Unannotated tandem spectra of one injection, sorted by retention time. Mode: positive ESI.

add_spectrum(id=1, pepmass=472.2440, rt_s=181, data=[(472.244,80),(470.264,13),(470.209,7),(469.309,5),(457.284,5),(348.166,7),(347.162,100),(346.127,28),(328.121,6),(324.073,4),(304.170,15),(303.169,95),(301.154,5),(293.187,7),(233.078,8),(181.105,12),(180.101,66),(146.091,4)])

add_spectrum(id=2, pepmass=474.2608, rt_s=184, data=[(474.258,38),(472.251,3),(457.252,2),(347.158,3),(326.154,3),(325.149,2),(306.189,5),(305.184,25),(303.172,4),(293.182,8),(291.173,2),(181.104,12),(180.101,100),(168.098,3),(126.087,2)])

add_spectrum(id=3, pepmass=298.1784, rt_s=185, data=[(298.178,73),(286.165,6),(285.154,12),(275.181,6),(271.139,6),(268.172,5),(259.175,5),(226.143,6),(219.138,5),(212.133,10),(180.107,6),(178.087,8),(166.086,10),(148.075,5),(127.089,12),(126.088,100),(122.092,5),(83.081,27)])

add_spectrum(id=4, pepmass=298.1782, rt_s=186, data=[(298.176,79),(290.185,10),(285.162,35),(257.125,11),(251.241,11),(216.113,11),(213.139,12),(196.080,10),(186.133,11),(184.116,12),(180.100,18),(166.083,14),(149.062,13),(141.073,10),(133.065,10),(127.091,15),(126.089,100),(83.082,31)])

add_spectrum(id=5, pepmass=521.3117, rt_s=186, data=[(521.313,100),(519.301,6),(519.257,3),(509.903,3),(452.915,3),(398.235,4),(397.232,14),(396.227,20),(337.102,4),(293.178,4),(273.157,5),(272.153,38),(271.145,5),(198.109,4),(192.010,4),(168.103,4),(157.099,3),(124.076,4)])

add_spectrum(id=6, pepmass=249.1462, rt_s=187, data=[(249.145,100),(247.130,6),(217.113,13),(215.022,5),(211.059,11),(208.075,5),(197.038,9),(191.114,11),(189.163,6),(188.058,8),(180.097,6),(178.080,7),(177.110,6),(163.110,6),(142.068,11),(139.112,8),(129.055,8)])

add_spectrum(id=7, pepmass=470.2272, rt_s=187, data=[(470.232,18),(467.317,3),(467.257,3),(444.938,3),(346.147,13),(345.144,100),(321.087,3),(317.153,3),(289.114,3),(285.128,3),(267.144,3),(255.115,5),(233.074,4),(217.097,3),(180.097,3),(167.065,3),(157.058,3),(126.086,3)])

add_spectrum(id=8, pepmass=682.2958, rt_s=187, data=[(680.267,9),(448.198,12),(406.225,9),(405.220,8),(387.225,7),(366.150,9),(365.137,16),(337.103,9),(333.219,8),(332.206,17),(331.200,100),(324.128,7),(322.114,18),(278.119,19),(208.130,22),(207.130,11),(206.116,17),(180.101,14)])

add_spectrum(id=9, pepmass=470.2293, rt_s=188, data=[(470.228,71),(467.291,7),(467.266,8),(467.208,5),(435.107,4),(410.215,5),(388.667,4),(371.314,4),(347.154,7),(346.150,22),(345.145,100),(334.187,5),(293.183,5),(266.104,6),(233.085,8),(216.116,6),(180.098,5),(126.090,5)])

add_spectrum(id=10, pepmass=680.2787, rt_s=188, data=[(680.270,20),(555.191,14),(511.200,8),(449.210,10),(448.204,13),(447.201,18),(365.138,18),(337.103,8),(333.217,9),(332.206,32),(331.202,100),(324.107,11),(323.116,10),(322.110,54),(280.119,8),(278.118,25),(208.134,47),(206.118,29)])

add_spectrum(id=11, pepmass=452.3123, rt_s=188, data=[(452.313,100),(450.239,70),(449.251,12),(433.239,11),(432.339,21),(431.331,27),(408.009,10),(404.706,12),(390.693,10),(326.153,15),(325.156,56),(269.133,10),(187.149,9),(169.099,10),(165.088,9),(136.085,11),(117.086,10),(80.051,10)])

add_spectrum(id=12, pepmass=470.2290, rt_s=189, data=[(470.227,29),(451.270,6),(425.770,6),(413.274,6),(359.285,6),(356.128,7),(351.184,6),(347.159,9),(346.147,38),(345.144,100),(302.006,7),(294.153,7),(213.098,6),(210.152,6),(197.103,9),(180.096,9),(161.126,6),(101.056,5)])

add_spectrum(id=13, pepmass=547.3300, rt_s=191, data=[(547.330,100),(545.358,4),(545.311,29),(544.302,4),(423.244,21),(422.242,34),(422.204,5),(420.229,5),(337.105,22),(303.175,4),(298.168,35),(297.156,5),(288.138,5),(272.151,4),(271.144,11),(233.075,8),(225.137,5),(80.052,5)])

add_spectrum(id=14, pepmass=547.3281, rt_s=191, data=[(547.329,100),(545.312,11),(423.248,15),(422.246,27),(421.237,4),(420.225,4),(337.102,11),(303.175,2),(299.169,6),(298.167,25),(297.160,7),(273.153,2),(272.151,9),(271.140,2),(239.158,2),(225.137,2),(210.113,2),(180.099,2)])

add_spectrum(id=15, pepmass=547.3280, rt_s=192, data=[(547.328,100),(545.783,1),(545.309,16),(529.322,1),(423.248,9),(422.245,21),(420.229,2),(338.104,2),(337.103,9),(303.169,1),(299.176,4),(298.169,16),(297.160,6),(272.151,6),(271.142,3),(237.145,1),(233.079,2),(180.102,3)])

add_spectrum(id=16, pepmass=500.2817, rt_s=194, data=[(500.281,100),(498.261,13),(411.211,11),(388.091,10),(382.353,22),(381.345,17),(381.169,10),(380.332,45),(344.185,11),(337.105,10),(329.187,24),(304.177,12),(303.168,10),(293.189,11),(277.149,10),(210.072,16),(180.092,18),(173.062,10)])

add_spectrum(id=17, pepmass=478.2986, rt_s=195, data=[(478.302,72),(476.233,5),(475.909,5),(475.286,7),(472.197,4),(461.224,5),(433.181,7),(399.335,6),(398.330,7),(383.349,17),(382.347,100),(382.262,4),(381.326,8),(380.335,21),(305.084,4),(289.220,4),(279.185,5),(194.117,6)])

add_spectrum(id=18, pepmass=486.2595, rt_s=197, data=[(486.255,100),(484.329,10),(484.215,23),(483.252,9),(467.250,9),(465.187,9),(461.291,9),(411.296,9),(363.137,16),(333.314,10),(303.177,15),(293.184,8),(194.080,23),(189.169,8),(180.100,42),(168.096,10),(147.079,9),(123.100,10)])

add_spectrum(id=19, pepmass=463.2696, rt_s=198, data=[(463.270,100),(446.263,11),(445.255,54),(428.270,7),(427.241,7),(351.202,7),(349.214,8),(324.147,7),(303.154,9),(293.202,7),(276.159,10),(251.166,8),(245.149,10),(233.119,8),(233.076,8),(217.122,8),(209.129,7),(180.102,8)])

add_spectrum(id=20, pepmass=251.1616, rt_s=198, data=[(251.162,100),(233.088,6),(224.087,9),(201.124,5),(192.001,9),(145.094,10),(133.075,8),(129.048,11)])

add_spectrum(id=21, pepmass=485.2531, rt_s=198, data=[(485.250,100),(483.292,9),(483.263,9),(482.240,11),(420.280,9),(411.315,12),(408.244,17),(365.123,9),(334.183,10),(314.162,19),(313.153,12),(313.114,10),(299.172,12),(219.036,9),(201.164,10),(180.106,26),(140.115,10),(107.044,11)])

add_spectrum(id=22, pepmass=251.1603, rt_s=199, data=[(251.161,100),(233.154,6),(226.018,7),(209.113,9),(187.110,5),(184.039,5),(182.052,8),(173.130,10),(161.056,6)])

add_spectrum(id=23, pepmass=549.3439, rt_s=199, data=[(549.341,100),(547.359,16),(547.325,22),(547.275,8),(547.212,5),(546.295,5),(488.762,5),(425.271,20),(424.262,18),(395.226,6),(338.118,6),(337.099,10),(305.193,6),(301.191,8),(300.184,45),(299.174,30),(272.018,5),(211.122,5)])

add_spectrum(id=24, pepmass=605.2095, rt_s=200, data=[(603.318,12),(602.272,13),(483.892,12),(482.133,15),(481.934,11),(481.126,29),(480.129,100),(478.200,14),(367.152,12),(366.135,37),(365.136,100),(337.105,13),(316.054,12),(315.049,31),(303.172,19),(291.169,51),(214.096,11),(180.100,21)])

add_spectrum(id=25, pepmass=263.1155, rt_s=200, data=[(261.107,100),(251.102,6),(251.042,6),(247.137,7),(241.111,7),(231.110,8),(224.000,6),(214.164,5),(210.086,7),(206.087,5),(205.120,6),(203.069,5),(200.092,7),(187.076,8),(182.080,5),(157.064,5),(154.105,13),(79.050,6)])

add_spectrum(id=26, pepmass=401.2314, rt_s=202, data=[(388.225,9),(387.213,44),(375.220,9),(374.206,18),(338.690,12),(304.171,12),(303.171,82),(291.171,18),(276.147,60),(254.152,12),(209.127,14),(181.104,9),(180.101,100),(168.100,8),(167.085,6),(166.084,65),(148.112,6),(124.074,10)])

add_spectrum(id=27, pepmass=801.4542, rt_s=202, data=[(801.456,21),(676.373,11),(513.301,6),(512.291,26),(511.293,100),(506.714,5),(500.294,17),(499.294,57),(388.219,7),(387.217,19),(375.208,5),(374.208,15),(304.170,15),(303.172,55),(291.171,8),(209.126,9),(181.103,5),(180.100,34)])

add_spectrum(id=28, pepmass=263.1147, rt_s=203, data=[(263.117,27),(261.110,100)])

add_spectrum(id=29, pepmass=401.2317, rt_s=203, data=[(388.221,21),(387.218,29),(374.209,21),(340.191,8),(339.702,10),(305.187,8),(304.172,12),(303.170,62),(293.185,12),(291.168,18),(276.148,25),(209.127,15),(181.105,20),(180.101,100),(168.102,15),(166.085,32),(148.110,13),(126.088,8)])

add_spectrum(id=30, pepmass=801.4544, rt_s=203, data=[(801.464,21),(514.305,10),(513.305,42),(512.293,34),(511.290,100),(501.310,22),(500.294,18),(499.296,55),(388.223,14),(387.212,21),(375.209,7),(374.210,20),(305.185,14),(304.173,11),(303.169,58),(291.171,10),(209.125,23),(180.101,33)])

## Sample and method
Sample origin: Homo sapiens
Instrument: maXis
Clinical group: healthy
Material: feces
Data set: DrugMetabolism
Repository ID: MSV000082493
